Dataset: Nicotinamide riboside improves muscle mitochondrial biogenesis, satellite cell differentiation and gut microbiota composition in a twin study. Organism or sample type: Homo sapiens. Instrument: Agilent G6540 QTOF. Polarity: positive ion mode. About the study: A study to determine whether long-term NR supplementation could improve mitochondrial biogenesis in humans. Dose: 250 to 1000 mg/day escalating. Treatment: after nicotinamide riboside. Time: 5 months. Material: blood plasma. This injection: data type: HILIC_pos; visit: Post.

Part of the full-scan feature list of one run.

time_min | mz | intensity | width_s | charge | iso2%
8.85 | 428.333 | 4.9e2 | 5 | - | -
8.86 | 111.092 | 4.2e2 | 3 | - | -
8.86 | 239.082 | 3.7e2 | 9 | - | -
8.87 | 226.160 | 6.4e2 | 6 | - | -
8.88 | 437.341 | 6.1e2 | 4 | - | -
8.88 | 227.174 | 6.1e2 | 16 | - | -
8.88 | 496.424 | 5.6e2 | 4 | - | -
8.88 | 199.144 | 4.1e2 | 6 | - | -
8.89 | 203.064 | 6.0e2 | 8 | - | -
8.89 | 439.385 | 3.9e2 | 7 | - | -
8.91 | 276.196 | 9.8e2 | 7 | - | -
8.91 | 112.039 | 5.1e2 | 21 | - | -
8.91 | 212.147 | 3.8e2 | 3 | - | -
8.93 | 336.326 | 5.1e2 | 6 | - | -
8.93 | 428.337 | 4.3e2 | 15 | - | -
8.94 | 132.102 | 9.3e2 | 6 | - | -
8.94 | 538.539 | 4.9e2 | 18 | - | -
8.94 | 527.434 | 3.9e2 | 31 | - | -
8.95 | 137.071 | 5.4e2 | 9 | - | -
8.95 | 358.366 | 3.8e2 | 9 | - | -
8.96 | 244.191 | 9.1e2 | 26 | - | -
8.96 | 129.102 | 5.8e2 | 35 | - | -
8.97 | 708.508 | 6.2e2 | 16 | - | -
8.97 | 483.406 | 5.2e2 | 2 | - | -
8.98 | 284.294 | 5.6e2 | 8 | - | -
8.98 | 675.678 | 5.1e2 | 6 | - | -
8.98 | 571.463 | 4.1e2 | 7 | - | -
8.99 | 340.351 | 6.4e2 | 4 | - | -
9.00 | 150.126 | 6.3e2 | 3 | - | -
9.01 | 145.076 | 5.9e2 | 12 | - | -
9.01 | 142.097 | 5.7e2 | 5 | - | -
9.01 | 565.568 | 3.8e2 | 9 | - | -
9.02 | 452.394 | 7.7e2 | 69 | - | -
9.02 | 325.200 | 6.6e2 | 7 | - | -
9.02 | 195.185 | 4.0e2 | 11 | - | -
9.02 | 333.299 | 4.0e2 | 7 | - | -
9.03 | 123.055 | 5.2e2 | 50 | - | -
9.03 | 707.484 | 4.5e2 | 8 | - | -
9.03 | 162.126 | 4.2e2 | 15 | - | -
9.05 | 570.455 | 6.6e2 | 6 | - | -
9.05 | 358.091 | 4.0e2 | 3 | - | -
9.05 | 358.369 | 3.8e2 | 7 | - | -
9.06 | 275.934 | 4.2e2 | 5 | - | -
9.06 | 395.167 | 3.7e2 | 8 | - | -
9.07 | 208.134 | 7.5e2 | 10 | - | -
9.07 | 142.098 | 6.2e2 | 3 | - | -
9.08 | 132.102 | 8.3e2 | 23 | - | -
9.08 | 675.672 | 3.9e2 | 7 | - | -
9.10 | 284.294 | 7.4e2 | 7 | - | -
9.10 | 408.365 | 3.8e2 | 3 | - | -
9.12 | 279.159 | 5.0e2 | 19 | - | -
9.13 | 165.112 | 6.5e2 | 7 | - | -
9.13 | 225.134 | 4.4e2 | 4 | - | -
9.13 | 229.199 | 4.2e2 | 20 | - | -
9.14 | 243.287 | 6.0e2 | 4 | - | -
9.14 | 137.070 | 6.0e2 | 4 | - | -
9.14 | 408.369 | 4.9e2 | 6 | - | -
9.14 | 239.148 | 3.7e2 | 7 | - | -
9.15 | 316.320 | 4.7e2 | 13 | - | -
9.16 | 570.457 | 6.2e2 | 45 | - | -
9.16 | 496.420 | 5.9e2 | 26 | - | -
9.16 | 266.222 | 4.1e2 | 26 | - | -
9.17 | 193.930 | 4.3e2 | 3 | - | -
9.17 | 251.183 | 3.8e2 | 9 | - | -
9.18 | 537.533 | 7.0e2 | 29 | - | -
9.18 | 538.537 | 4.4e2 | 20 | - | -
9.18 | 226.159 | 4.1e2 | 9 | - | -
9.19 | 145.985 | 6.0e2 | 12 | - | -
9.19 | 172.955 | 4.5e2 | 16 | - | -
9.19 | 226.182 | 4.1e2 | 8 | - | -
9.20 | 425.365 | 5.2e2 | 7 | - | -
9.20 | 195.185 | 4.7e2 | 3 | - | -
9.20 | 243.134 | 4.4e2 | 4 | - | -
9.20 | 340.351 | 3.7e2 | 17 | - | -
9.22 | 90.935 | 5.9e2 | 4 | - | -
9.22 | 166.122 | 3.9e2 | 7 | - | -
9.22 | 211.001 | 3.8e2 | 5 | - | -
9.23 | 277.199 | 3.8e2 | 5 | - | -
9.24 | 147.055 | 4.5e2 | 27 | - | -
9.25 | 600.465 | 4.8e2 | 15 | - | -
9.25 | 203.065 | 3.8e2 | 6 | - | -
9.26 | 212.144 | 6.7e2 | 20 | - | -
9.26 | 540.445 | 5.0e2 | 33 | - | -
9.26 | 413.265 | 3.7e2 | 16 | - | -
9.27 | 123.082 | 5.7e2 | 4 | - | -
9.27 | 143.118 | 5.2e2 | 9 | - | -
9.27 | 146.079 | 4.4e2 | 4 | - | -
9.28 | 208.134 | 5.9e2 | 4 | - | -
9.28 | 162.126 | 4.4e2 | 24 | - | -
9.28 | 157.133 | 4.0e2 | 5 | - | -
9.29 | 145.985 | 6.2e2 | 7 | - | -
9.29 | 408.367 | 5.4e2 | 10 | - | -
9.29 | 151.035 | 3.9e2 | 7 | - | -
9.30 | 614.484 | 4.9e2 | 26 | - | -
9.30 | 438.343 | 3.9e2 | 6 | - | -
9.31 | 139.049 | 3.8e2 | 3 | - | -
9.32 | 218.983 | 8.7e2 | 17 | - | -
9.32 | 289.292 | 4.3e2 | 6 | - | -
9.32 | 193.929 | 4.2e2 | 14 | - | -
9.33 | 428.338 | 5.9e2 | 9 | - | -
